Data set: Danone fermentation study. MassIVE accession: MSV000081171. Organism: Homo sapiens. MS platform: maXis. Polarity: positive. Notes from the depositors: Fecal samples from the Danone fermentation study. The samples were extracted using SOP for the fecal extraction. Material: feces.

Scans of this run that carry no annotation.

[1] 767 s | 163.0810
(105.0347) 100 | (139.9813) 18 | (119.8692) 15 | (123.0466) 13 | (135.9693) 10 | (80.9453) 7 | (117.9793) 7

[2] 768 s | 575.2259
(337.1039) 100 | (365.1392) 54 | (338.1075) 42 | (261.1116) 30 | (366.1377) 25 | (149.0574) 11 | (262.1141) 10 | (449.0693) 9 | (533.3189) 9 | (412.7285) 9 | (144.0654) 7 | (243.0148) 7 | (332.8871) 7 | (452.0492) 7 | (337.0138) 7 | (233.0770) 6 | (365.0467) 6 | (422.8976) 6 | (245.9360) 6 | (311.0575) 5 | (366.0702) 5 | (479.0566) 5 | (234.0842) 5 | (480.4442) 5 | (498.7535) 5 | (198.0170) 5 | (458.6640) 5 | (367.1419) 5

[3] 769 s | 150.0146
(105.0336) 100 | (106.0383) 33 | (150.0145) 28 | (135.0999) 25 | (122.0220) 20 | (95.0480) 18 | (104.9258) 13 | (123.9871) 13 | (130.9773) 9 | (132.0049) 8

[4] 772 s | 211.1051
(149.0595) 100 | (105.0343) 48 | (150.0637) 14 | (193.0519) 4 | (175.9606) 4

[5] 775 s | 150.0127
(105.0347) 100 | (132.0049) 11 | (122.0229) 8 | (135.1053) 6 | (76.9492) 5 | (104.0120) 5 | (134.0950) 5 | (78.0420) 5 | (141.0285) 5

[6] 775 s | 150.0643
(105.0341) 100 | (150.0612) 43 | (77.0453) 8 | (86.9954) 8 | (132.0036) 8 | (135.1029) 8 | (136.9981) 8 | (134.9962) 7 | (136.1110) 6 | (140.9483) 6

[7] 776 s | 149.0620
(149.0595) 100 | (105.0343) 15 | (132.0082) 2 | (106.0361) 1 | (124.9999) 1 | (135.1025) 1

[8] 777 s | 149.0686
(105.0322) 100 | (105.0105) 20 | (121.9750) 12 | (130.9687) 12 | (106.0377) 11 | (135.1061) 11 | (122.0178) 10

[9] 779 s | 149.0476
(105.0346) 100 | (135.1070) 18 | (119.0004) 5 | (132.0061) 5

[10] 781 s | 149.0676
(105.0369) 100 | (134.0388) 8 | (134.0982) 8 | (135.0493) 8 | (77.0373) 8 | (122.0215) 8 | (135.1050) 7 | (97.9893) 6
